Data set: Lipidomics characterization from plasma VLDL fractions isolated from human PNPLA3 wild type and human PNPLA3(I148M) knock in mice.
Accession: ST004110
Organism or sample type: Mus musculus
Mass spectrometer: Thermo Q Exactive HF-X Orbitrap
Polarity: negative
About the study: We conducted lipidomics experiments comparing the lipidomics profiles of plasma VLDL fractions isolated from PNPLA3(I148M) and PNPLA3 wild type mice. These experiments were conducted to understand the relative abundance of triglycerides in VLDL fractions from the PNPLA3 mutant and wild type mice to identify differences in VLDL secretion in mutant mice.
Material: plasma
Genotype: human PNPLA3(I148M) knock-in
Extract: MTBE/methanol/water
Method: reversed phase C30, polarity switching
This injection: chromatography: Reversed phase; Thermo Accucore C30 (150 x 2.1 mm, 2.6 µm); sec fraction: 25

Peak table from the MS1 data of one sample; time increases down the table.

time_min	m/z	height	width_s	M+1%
15.78	472.936	9.0e4	32	-
15.78	793.630	7.6e4	23	-
15.80	560.877	1.6e5	8	-
15.80	923.649	9.9e4	12	-
15.80	314.109	7.9e4	19	-
15.80	457.167	7.6e4	28	-
15.80	350.868	6.3e4	18	-
15.81	900.597	2.1e5	12	35
15.81	500.907	9.5e4	44	-
15.81	365.885	7.9e4	5	-
15.81	658.821	7.3e4	12	-
15.81	235.919	7.0e4	9	-
15.83	301.115	8.5e4	21	-
15.84	642.808	8.2e4	31	-
15.84	249.120	8.1e4	19	-
15.84	294.179	7.5e4	17	-
15.84	540.925	7.4e4	8	-
15.84	466.945	6.3e4	21	-
15.86	357.153	8.4e4	17	-
15.86	427.972	7.5e4	16	-
15.86	384.084	6.4e4	17	-
15.87	640.811	1.1e5	18	-
15.87	253.089	7.4e4	11	-
15.87	344.091	7.3e4	6	-
15.89	458.895	8.1e4	5	-
15.89	590.898	7.9e4	24	-
15.89	304.127	6.5e4	12	-
15.90	249.964	1.9e5	48	-
15.90	555.498	9.4e4	10	-
15.90	638.813	7.5e4	8	-
15.90	602.854	7.4e4	22	-
15.90	719.587	6.3e4	15	-
15.91	231.049	7.4e4	23	-
15.91	456.898	6.8e4	11	-
15.91	482.467	6.8e4	11	-
15.93	300.082	9.3e4	39	-
15.93	386.130	7.7e4	12	-
15.94	262.990	8.9e4	9	-
15.94	582.882	6.6e4	4	-
15.97	598.923	7.3e4	10	-
15.97	288.936	6.8e4	10	-
15.99	413.091	9.9e4	29	-
16.00	858.625	2.2e5	9	-
16.00	248.937	1.8e5	22	-
16.00	453.432	1.7e5	131	-
16.00	239.903	7.3e4	24	-
16.02	800.626	1.3e5	5	-
16.05	882.624	1.8e5	9	57
16.05	231.110	7.6e4	25	-
16.08	259.936	9.6e4	29	-
16.09	248.945	2.4e5	35	-
16.09	301.115	8.7e4	19	-
16.09	219.098	6.6e4	14	-
16.11	230.098	7.0e4	9	-
16.12	285.909	1.0e5	87	-
16.12	225.897	9.9e4	9	-
16.14	677.546	1.1e5	10	-
16.14	350.868	1.0e5	33	-
16.14	562.875	9.5e4	12	-
16.14	582.909	7.7e4	19	-
16.14	235.919	7.3e4	27	-
16.14	523.510	6.8e4	16	-
16.14	642.807	6.3e4	14	-
16.17	609.558	1.4e5	9	-
16.17	313.046	8.8e4	6	-
16.18	296.982	2.4e5	138	-
16.20	353.955	9.5e4	25	-
16.20	248.829	9.4e4	31	-
16.21	342.053	9.4e4	16	-
16.21	247.795	8.8e4	33	-
16.21	468.451	7.0e4	9	-
16.23	858.624	2.8e5	11	-
16.23	514.894	1.1e5	30	-
16.23	457.167	1.1e5	20	-
16.23	756.946	1.0e5	117	-
16.23	425.400	8.1e4	41	-
16.23	262.990	7.8e4	5	-
16.23	375.164	6.8e4	10	-
16.23	762.603	6.4e4	24	-
16.24	212.911	2.4e5	4	-
16.24	315.082	7.5e4	29	-
16.26	349.875	6.7e4	14	-
16.27	859.627	1.3e5	28	-
16.29	249.120	7.9e4	10	-
16.29	621.867	6.4e4	11	-
16.32	248.830	9.7e4	14	-
16.32	458.895	6.8e4	4	-
16.33	317.966	8.4e4	11	-
16.33	344.091	7.5e4	9	-
16.34	498.786	1.4e5	7	-
16.34	218.078	9.5e4	41	-
16.34	770.961	8.3e4	24	-
16.34	567.537	8.1e4	4	-
16.34	288.937	7.4e4	9	-
16.34	306.919	7.1e4	26	-
16.36	237.076	1.1e5	111	-
16.36	304.915	1.0e5	194	-
16.36	390.871	9.7e4	6	-
16.36	249.218	7.5e4	13	-
16.37	248.937	8.4e4	7	-
16.37	828.592	7.3e4	8	-
16.39	248.730	1.3e5	24	-
16.39	372.127	8.9e4	50	-
16.40	371.902	7.7e4	73	-
16.40	582.883	6.7e4	8	-
16.42	208.073	1.1e5	21	-
16.43	329.158	6.9e4	13	-
16.43	719.587	6.8e4	7	-
16.45	454.436	9.3e4	27	-
16.45	225.897	6.5e4	15	-
16.46	278.111	9.6e4	59	-
16.49	236.930	1.7e5	26	-
16.49	290.120	1.1e5	66	-
16.49	266.911	7.4e4	15	-
16.51	259.936	9.9e4	19	-
16.51	616.871	8.7e4	11	-
16.51	466.945	7.6e4	5	-
16.51	273.121	6.5e4	6	-
16.52	840.946	9.8e4	40	-
16.54	393.943	9.3e4	10	-
16.54	414.125	8.2e4	37	-
16.54	846.623	8.0e4	10	-
16.54	582.881	7.4e4	7	-
16.54	567.537	7.1e4	10	-
16.55	413.091	8.1e4	13	-
16.56	249.964	1.6e5	4	-
16.56	658.819	6.4e4	6	-
16.58	224.979	1.6e5	50	-
16.58	701.585	9.2e4	33	-
16.58	399.960	8.1e4	9	-
16.58	832.610	8.0e4	8	-
16.58	248.826	7.9e4	10	-
16.58	301.527	6.7e4	17	-
16.61	557.834	2.0e5	12	-
16.62	817.646	1.7e5	12	71
16.62	300.082	9.3e4	22	-
16.62	534.932	7.3e4	12	-
16.64	249.215	1.1e5	11	-
16.64	539.505	9.2e4	41	-
16.64	638.813	6.7e4	5	-
16.65	511.793	1.8e5	12	-
16.65	348.860	1.7e5	12	-
16.65	248.937	1.4e5	5	-
16.65	780.593	1.3e5	6	-
16.67	249.964	1.6e5	13	-
16.67	249.010	1.4e5	10	-
16.67	346.997	8.1e4	55	-
16.67	262.990	8.0e4	19	-
16.67	247.984	7.5e4	12	-
16.67	278.111	7.3e4	7	-
16.68	249.023	1.9e5	10	-
16.68	249.118	9.9e4	41	-
16.70	352.854	2.2e5	12	-
16.70	228.905	1.9e5	10	-
16.70	232.932	1.9e5	6	-
16.70	250.981	1.5e5	82	-
16.70	225.897	1.1e5	20	-
16.70	239.903	9.2e4	19	-
16.70	640.810	8.5e4	66	-
16.70	472.936	8.2e4	8	-
16.70	209.154	7.8e4	10	-
16.70	315.082	7.5e4	6	-
16.73	235.919	7.5e4	21	-
16.73	288.936	7.1e4	8	-
16.73	583.531	6.9e4	7	-
16.74	560.876	2.1e5	6	-
16.74	358.899	1.4e5	8	-
16.74	498.786	1.4e5	11	-
16.74	312.911	1.2e5	14	-
16.74	350.868	1.0e5	10	-
16.74	371.902	8.4e4	7	-
16.74	372.127	8.1e4	36	-
16.74	260.916	7.5e4	16	-
16.76	610.843	8.8e4	13	-
16.77	313.047	9.0e4	14	-
16.77	317.966	9.0e4	19	-
16.77	249.215	8.0e4	11	-
16.77	454.436	6.7e4	33	-
16.78	701.585	1.2e5	11	-
16.78	731.623	8.9e4	102	-
16.80	843.662	1.8e5	9	51
16.80	306.920	8.7e4	16	-
16.80	642.807	7.5e4	12	-
16.83	249.009	1.5e5	11	-
16.83	536.864	9.8e4	35	-
16.83	280.090	9.8e4	14	-
16.83	245.989	8.6e4	18	-
16.83	762.603	7.6e4	18	-
16.84	248.938	1.7e5	12	-
16.84	231.110	1.0e5	65	-
16.87	390.871	8.1e4	22	-
16.89	778.577	2.8e5	6	33
16.90	315.103	7.0e4	15	-
16.92	249.002	2.5e5	14	-
16.92	249.964	1.8e5	18	-
16.92	466.945	9.7e4	5	-
16.92	482.958	9.6e4	12	-
16.92	624.860	9.4e4	33	-
16.92	602.854	7.9e4	19	-
16.92	611.561	7.9e4	15	-
16.92	690.956	7.7e4	37	-
16.92	658.820	7.1e4	5	-
16.93	730.579	1.5e5	9	71
16.93	455.152	1.3e5	18	-
16.93	500.907	9.6e4	19	-
16.93	385.135	8.5e4	8	-
16.93	278.111	8.4e4	12	-
16.93	244.107	6.8e4	15	-
16.93	556.872	6.5e4	21	-
16.93	253.089	6.5e4	7	-
16.95	814.602	1.3e5	20	-
16.95	770.962	1.1e5	35	-
16.95	414.125	9.2e4	42	-
16.95	214.425	7.8e4	5	-
16.95	230.098	7.2e4	13	-
16.95	590.898	7.2e4	23	-
16.95	214.420	6.9e4	6	-
16.95	847.649	6.6e4	9	-
16.96	797.654	1.4e5	8	-
16.96	993.652	1.4e5	11	71
16.96	798.657	1.2e5	8	-
16.96	396.892	1.0e5	91	-
16.96	484.955	9.7e4	138	-
16.96	793.630	9.0e4	34	-
16.98	248.945	2.8e5	17	-
16.98	610.843	9.3e4	28	-
16.98	534.932	7.6e4	18	-
16.99	202.918	1.2e5	11	-
16.99	540.858	1.0e5	42	-
16.99	868.645	8.9e4	11	-
16.99	386.130	8.7e4	32	-
16.99	457.167	8.4e4	51	-
16.99	357.153	8.4e4	61	-
17.01	652.829	1.1e5	23	-
17.01	552.943	8.8e4	35	-
17.01	537.526	8.4e4	14	-
17.01	582.909	8.3e4	24	-
17.01	772.958	7.7e4	15	-
17.01	777.636	7.0e4	9	-
17.02	339.905	8.8e4	17	-
17.02	540.924	8.0e4	6	-
17.02	762.605	7.2e4	4	-
17.02	288.936	7.2e4	20	-
17.02	496.483	6.7e4	11	-
17.04	233.931	2.2e5	7	-
17.04	560.876	2.1e5	5	-
17.04	225.897	9.5e4	6	-
17.04	358.899	9.0e4	12	-
17.04	427.972	8.4e4	34	-
17.04	235.933	7.9e4	5	-
17.05	235.919	7.2e4	12	-
17.07	693.653	1.1e5	5	-
17.07	250.160	9.7e4	40	-
17.07	761.640	9.3e4	7	-
17.07	247.795	9.0e4	13	-
17.07	472.936	8.8e4	22	-
17.07	703.593	7.4e4	6	-
17.07	616.871	7.0e4	26	-
17.08	248.730	1.6e5	31	-
17.08	224.975	1.3e5	8	-
17.08	245.989	7.7e4	15	-
17.08	582.883	6.4e4	9	-
17.08	341.108	6.3e4	10	-
17.10	860.643	1.2e5	18	-
17.13	400.109	6.7e4	6	-
17.14	834.625	1.0e5	12	-
17.14	427.157	8.1e4	24	-
17.14	762.604	7.7e4	10	-
17.14	253.089	7.1e4	14	-
17.14	231.049	6.9e4	21	-
17.14	556.502	6.7e4	4	-
17.15	248.830	1.0e5	55	-
17.15	300.082	9.0e4	74	-
17.15	428.102	8.2e4	28	-
17.15	375.164	7.0e4	13	-
17.15	273.121	6.9e4	8	-
17.15	514.922	6.7e4	31	-
17.17	249.214	1.1e5	26	-
17.18	652.829	8.6e4	34	-
17.18	537.527	7.7e4	8	-
17.18	560.877	7.6e4	6	-
17.18	634.881	6.3e4	7	-
17.20	743.596	1.0e5	7	-
17.20	247.795	7.8e4	17	-
17.20	772.959	7.1e4	14	-
17.21	482.467	1.1e5	108	-
17.21	967.638	8.1e4	7	-
17.23	212.911	1.9e5	7	-
17.23	228.905	7.3e4	12	-
17.23	485.421	7.3e4	7	-
17.23	344.091	6.8e4	15	-
17.24	642.808	1.0e5	14	-
17.24	467.948	7.4e4	18	-
17.24	225.897	7.3e4	8	-
17.26	313.047	8.9e4	21	-
17.26	497.459	8.6e4	30	-
17.26	365.135	6.7e4	8	-
17.27	236.106	6.7e4	11	-
17.29	756.593	2.9e5	6	56
17.30	896.647	9.2e4	4	-
17.30	425.401	7.1e4	45	-
17.30	383.119	6.6e4	12	-
17.30	400.109	6.6e4	6	-
17.30	307.109	6.6e4	8	-
17.32	249.008	2.3e5	17	-
17.32	315.082	8.4e4	27	-
17.32	701.586	7.7e4	29	-
17.32	306.920	7.5e4	12	-
17.32	466.945	6.9e4	13	-
17.33	602.854	7.2e4	11	-
17.33	399.960	6.5e4	9	-
17.34	266.910	8.0e4	20	-
17.34	525.491	8.0e4	34	-
17.34	556.501	7.6e4	8	-
17.34	500.440	7.6e4	31	-
17.34	339.905	7.2e4	25	-
17.36	292.090	8.1e4	34	-
17.36	719.588	7.4e4	48	-
17.36	611.562	7.4e4	14	-
17.36	411.385	7.4e4	18	-
17.37	248.826	8.9e4	6	-
17.40	588.836	6.3e4	9	-
17.42	586.838	8.1e4	9	-
17.42	331.113	6.6e4	11	-
17.43	482.958	8.8e4	23	-
17.43	225.897	8.2e4	6	-
17.43	262.989	7.7e4	14	-
17.43	427.156	6.8e4	9	-
17.45	709.647	1.0e5	159	-
17.45	637.590	8.2e4	5	-
17.46	511.474	1.8e5	119	-
17.46	264.934	1.1e5	24	-
17.46	219.098	6.7e4	31	-
17.49	762.603	9.3e4	13	-
17.49	550.945	6.6e4	7	-
17.51	249.964	2.5e5	25	-
17.51	624.861	9.2e4	9	-
17.51	273.121	7.2e4	17	-
17.52	249.002	2.7e5	39	-
17.52	222.969	2.7e5	226	-
17.52	758.943	8.7e4	9	-
17.52	244.107	7.5e4	11	-
17.54	247.983	7.5e4	9	-
17.57	690.956	8.3e4	36	-
17.57	304.127	7.6e4	11	-
17.57	428.101	7.5e4	7	-
17.57	342.053	7.0e4	9	-
17.58	266.910	6.8e4	16	-
17.59	224.975	1.3e5	17	-
17.59	315.103	7.0e4	23	-
17.61	983.840	1.3e5	5	93
17.61	372.127	9.4e4	31	-
17.61	247.795	8.4e4	29	-
17.61	248.826	7.9e4	6	-
17.61	425.400	7.9e4	16	-
17.62	458.895	6.6e4	9	-
17.65	285.909	1.3e5	11	-
17.65	522.911	6.3e4	5	-
17.67	772.959	7.4e4	12	-
17.68	353.955	9.9e4	9	-
17.70	525.490	1.0e5	16	-
17.70	315.082	8.2e4	6	-
17.70	400.108	6.4e4	12	-
17.71	467.448	2.3e5	90	-
17.71	249.118	9.0e4	33	-
17.71	793.630	7.6e4	12	-
17.71	427.156	7.2e4	12	-
17.73	249.214	1.1e5	42	-
17.73	317.966	8.1e4	20	-
17.73	534.932	7.3e4	7	-
17.74	248.730	1.7e5	17	-
17.76	259.936	1.1e5	39	-
17.76	913.665	8.9e4	6	-
17.76	500.439	7.5e4	10	-
17.76	257.125	6.9e4	5	-
17.77	248.830	9.6e4	14	-
17.77	457.167	8.0e4	13	-
17.77	616.871	6.4e4	7	-
17.79	565.557	6.6e4	17	-
17.80	285.909	9.2e4	70	-
17.80	273.121	8.5e4	6	-
17.80	455.412	6.4e4	21	-
17.82	582.882	8.4e4	41	-
17.82	250.964	7.1e4	15	-
17.83	481.464	2.7e5	86	-
17.83	378.919	2.0e5	205	-
17.83	301.524	7.4e4	40	-
17.85	468.451	1.0e5	4	-
17.85	241.095	9.0e4	28	-
17.85	304.914	7.1e4	20	-
17.86	262.990	7.7e4	22	-
17.86	344.091	7.6e4	20	-
17.88	842.673	1.8e5	4	-
17.88	560.877	1.3e5	19	-
17.88	701.585	1.0e5	51	-
17.88	317.966	9.9e4	4	-
17.88	259.936	9.0e4	4	-
17.88	249.118	8.9e4	9	-
17.88	556.502	7.9e4	25	-
17.88	239.903	7.4e4	22	-
